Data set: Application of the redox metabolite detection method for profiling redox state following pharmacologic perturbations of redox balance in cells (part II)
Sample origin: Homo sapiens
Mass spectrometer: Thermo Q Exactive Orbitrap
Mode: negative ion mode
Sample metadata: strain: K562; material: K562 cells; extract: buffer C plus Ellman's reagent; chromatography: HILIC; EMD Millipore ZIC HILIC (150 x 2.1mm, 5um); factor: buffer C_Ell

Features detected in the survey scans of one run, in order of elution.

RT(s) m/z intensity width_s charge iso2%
585 114.056 3.3e5 21 - -
585 871.282 2.9e5 9 - -
585 533.139 2.2e5 11 - -
585 244.072 1.9e5 6 - -
585 168.013 1.4e5 17 - -
585 264.160 1.1e5 6 - -
585 335.017 1.0e5 6 - -
585 265.020 7.7e4 6 - -
585 374.087 7.2e4 15 - -
585 278.047 6.7e4 6 - -
587 174.047 6.1e5 13 - -
587 131.083 5.8e5 13 - -
587 127.004 5.3e5 28 - -
587 174.089 5.1e5 13 - -
587 87.045 2.2e5 180 - -
587 357.155 1.7e5 8 - -
587 129.056 1.1e5 19 - -
587 331.046 1.0e5 13 - -
587 372.055 9.6e4 6 - -
587 343.077 9.0e4 6 - -
587 277.144 7.0e4 6 - -
587 283.105 6.0e4 6 - -
589 869.193 4.6e5 11 - -
589 481.040 3.7e5 13 2 -
589 388.094 3.6e5 14 - -
589 381.543 2.4e5 10 - -
589 101.061 2.0e5 466 - -
589 413.068 1.1e5 13 - -
589 171.103 1.0e5 15 - -
589 487.127 8.9e4 9 - -
589 366.069 7.9e4 6 - -
589 527.127 7.4e4 6 - -
590 300.049 1.4e5 18 - -
590 334.126 6.5e4 9 - -
591 267.072 6.6e5 11 1 -
591 160.062 4.2e5 11 - -
591 260.071 3.9e5 13 - -
591 166.054 3.9e5 15 - -
591 393.049 1.8e5 14 - -
591 227.202 1.6e5 14 - -
